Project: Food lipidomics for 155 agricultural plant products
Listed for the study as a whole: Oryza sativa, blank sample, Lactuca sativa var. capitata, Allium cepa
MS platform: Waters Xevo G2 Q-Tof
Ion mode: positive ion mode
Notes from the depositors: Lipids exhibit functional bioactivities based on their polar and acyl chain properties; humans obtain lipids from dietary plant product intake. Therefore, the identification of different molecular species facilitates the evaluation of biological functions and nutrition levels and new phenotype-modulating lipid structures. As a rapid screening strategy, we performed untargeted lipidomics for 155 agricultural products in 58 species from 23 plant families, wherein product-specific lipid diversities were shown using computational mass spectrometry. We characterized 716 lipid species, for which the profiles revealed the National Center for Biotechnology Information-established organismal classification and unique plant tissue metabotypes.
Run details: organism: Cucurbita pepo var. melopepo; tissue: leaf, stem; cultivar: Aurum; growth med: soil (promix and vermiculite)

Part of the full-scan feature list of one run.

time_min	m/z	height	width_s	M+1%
12.80	712.482	1.2e3	2	-
12.80	711.490	3.5e2	3	-
12.80	190.959	9.4e2	12	-
12.82	690.506	9.6e2	11	-
12.82	695.448	4.3e2	1	-
12.82	714.511	6.5e2	8	-
12.83	689.484	1.2e3	1	-
12.83	671.467	6.9e2	2	-
12.83	118.087	4.1e2	3	-
12.83	718.523	3.3e2	2	-
12.83	693.449	6.6e2	2	-
12.84	129.104	3.1e2	7	-
12.84	691.507	5.7e2	5	-
12.84	573.475	4.9e2	1	-
12.85	188.956	8.9e2	2	-
12.85	118.079	4.0e2	2	-
12.85	111.093	3.7e2	1	-
12.85	716.527	3.8e2	2	-
12.86	693.478	3.4e2	2	-
12.87	170.132	6.0e2	2	-
12.87	573.491	5.2e2	7	45
12.87	118.088	3.7e2	2	-
12.87	709.412	3.3e2	2	-
12.88	170.129	8.3e2	5	-
12.88	186.047	4.0e2	2	-
12.88	712.499	8.7e2	2	-
12.88	714.495	4.7e2	3	-
12.88	671.465	4.7e2	3	-
12.88	171.149	3.9e2	3	-
12.88	673.488	3.1e2	2	-
12.89	690.498	8.1e2	2	-
12.89	573.499	2.9e2	1	-
12.89	689.496	8.1e2	5	-
12.89	118.083	5.2e2	1	-
12.90	714.521	5.5e2	2	-
12.90	693.444	3.3e2	3	-
12.90	712.490	6.1e2	4	-
12.91	712.473	9.1e2	3	-
12.91	118.086	4.3e2	3	-
12.91	756.553	6.8e2	4	-
12.92	792.564	5.9e2	5	-
12.92	778.546	3.6e2	2	-
12.92	797.503	3.4e2	3	-
12.92	207.159	2.9e2	1	-
12.93	186.040	3.8e2	2	-
12.93	573.484	4.8e2	3	-
12.94	710.476	6.2e2	1	-
12.94	714.505	3.6e2	4	61
12.94	691.527	3.4e2	2	-
12.94	200.059	5.1e2	3	-
12.94	693.489	3.1e2	2	-
12.94	188.960	1.2e3	12	-
12.94	693.454	3.7e2	1	-
12.94	171.152	3.4e2	4	-
12.96	714.517	5.0e2	2	-
12.97	200.063	5.3e2	3	-
12.97	792.569	4.2e2	3	-
12.98	118.089	3.1e2	3	-
12.98	144.987	3.8e2	3	-
12.98	139.998	3.5e2	1	-
13.00	190.958	9.2e2	18	-
13.00	103.958	3.9e2	2	-
13.01	689.493	5.4e2	2	-
13.01	714.522	5.0e2	2	-
13.01	186.047	4.6e2	2	-
13.01	711.483	3.6e2	5	-
13.01	690.511	3.3e2	1	-
13.01	147.934	7.3e2	5	-
13.01	167.015	3.7e2	4	-
13.02	125.985	2.9e2	3	-
13.04	710.451	3.0e2	4	-
13.05	171.152	3.2e2	4	-
13.05	792.555	5.2e2	2	-
13.05	219.087	3.6e2	2	-
13.05	712.481	2.9e2	1	-
13.06	200.064	3.5e2	3	-
13.07	186.044	5.9e2	3	-
13.07	690.508	4.4e2	3	-
13.08	207.161	3.4e2	3	-
13.08	241.206	3.1e2	4	-
13.09	688.489	8.2e2	3	-
13.12	200.058	3.0e2	3	-
13.12	197.000	2.9e2	2	-
13.15	688.481	5.1e2	4	-
13.15	118.081	3.6e2	3	-
13.15	182.986	4.0e2	4	-
13.15	241.200	3.0e2	1	-
13.16	197.003	4.3e2	1	-
13.17	688.501	3.0e2	5	-
13.17	149.932	9.5e2	5	-
13.18	186.042	4.7e2	2	-
13.19	170.127	4.4e2	2	-
13.19	111.088	3.8e2	2	-
13.20	103.955	4.8e2	4	-
13.20	155.975	4.1e2	7	-
13.20	171.147	3.0e2	2	-
13.22	186.046	6.1e2	1	-
13.22	196.998	5.3e2	2	-
13.22	118.087	4.2e2	5	-
13.23	103.959	3.6e2	3	-
13.23	182.980	4.8e2	1	-
13.24	188.961	6.6e2	7	-
13.24	118.085	6.1e2	1	-
13.24	710.479	2.9e2	6	-
13.24	105.952	2.8e2	4	-
13.26	155.970	3.2e2	2	-
13.26	170.130	7.4e2	7	-
13.30	145.989	3.2e2	3	-
13.30	155.974	3.2e2	5	-
13.32	688.487	3.6e2	3	-
13.32	197.001	4.6e2	3	-
13.33	147.931	1.1e3	10	-
13.34	103.956	1.0e3	2	-
13.34	188.958	1.0e3	5	-
13.35	105.954	3.6e2	5	-
13.36	118.086	5.0e2	2	-
13.36	688.500	2.9e2	4	-
13.38	170.133	4.5e2	2	-
13.40	171.150	3.4e2	6	-
13.44	105.955	3.3e2	3	-
13.44	235.914	4.4e2	1	-
13.45	149.932	9.5e2	11	-
13.45	318.137	4.9e2	1	-
13.45	155.978	2.9e2	4	-
13.46	145.987	4.4e2	2	-
13.46	688.483	3.1e2	6	-
13.47	190.956	7.5e2	2	-
13.47	182.991	2.9e2	3	-
13.48	170.130	7.4e2	7	-
13.48	170.136	4.8e2	2	-
13.48	182.978	3.2e2	2	-
13.49	207.163	3.1e2	2	-
13.49	190.959	8.9e2	11	-
13.50	170.125	4.6e2	6	-
13.50	155.978	3.0e2	3	-
13.51	188.960	8.6e2	3	-
13.53	118.088	4.4e2	4	-
13.54	105.954	4.0e2	2	-
13.54	171.155	2.9e2	3	-
13.55	197.003	6.9e2	8	-
13.61	170.127	4.5e2	3	-
13.61	129.105	4.0e2	2	-
13.61	182.989	3.7e2	2	-
13.61	118.090	3.9e2	2	-
13.61	155.970	3.4e2	2	-
13.61	241.206	3.0e2	2	-
13.63	188.960	1.1e3	2	-
13.63	170.134	4.0e2	4	-
13.63	688.492	2.9e2	2	-
13.66	197.001	6.3e2	2	-
13.67	215.025	3.6e2	2	-
13.67	149.932	7.7e2	7	-
13.69	118.088	4.8e2	12	-
13.69	145.983	3.9e2	1	-
13.70	149.936	6.6e2	3	-
13.70	103.958	4.6e2	3	-
13.70	170.128	4.5e2	5	-
13.71	188.958	8.6e2	9	-
13.71	105.954	3.0e2	2	-
13.72	183.103	3.2e2	4	-
13.73	714.501	3.6e2	2	-
13.75	167.014	4.1e2	2	-
13.76	170.132	5.2e2	3	-
13.76	196.996	4.0e2	2	-
13.76	118.085	3.9e2	1	-
13.76	129.105	2.9e2	5	-
13.76	170.130	3.6e2	3	-
13.79	149.932	5.9e2	4	-
13.80	103.957	4.9e2	5	-
13.83	197.001	5.0e2	4	-
13.83	241.203	3.0e2	2	-
13.83	146.978	9.0e2	2	-
13.83	207.154	2.8e2	2	-
13.84	197.005	5.2e2	2	-
13.84	103.954	5.1e2	2	-
13.84	105.955	3.3e2	1	-
13.84	139.050	2.9e2	2	-
13.84	155.979	2.8e2	4	-
13.85	171.150	3.7e2	1	-
13.86	146.983	1.2e3	2	-
13.87	188.962	7.3e2	8	-
13.87	182.990	3.4e2	6	-
13.88	170.129	6.6e2	8	-
13.88	182.986	3.5e2	2	-
13.89	190.964	5.8e2	2	-
13.89	171.151	4.1e2	2	-
13.91	197.004	4.5e2	6	-
13.91	197.001	5.4e2	2	-
13.92	190.958	8.6e2	26	-
13.93	139.053	3.0e2	2	-
13.94	190.966	3.0e2	2	-
13.96	171.148	5.2e2	3	-
13.99	103.956	4.8e2	2	-
13.99	149.932	1.1e3	10	-
13.99	129.102	3.8e2	3	-
13.99	197.000	4.4e2	2	-
14.00	188.962	8.8e2	4	-
14.00	182.985	3.0e2	5	-
14.03	118.087	6.5e2	3	-
14.04	171.148	3.0e2	2	-
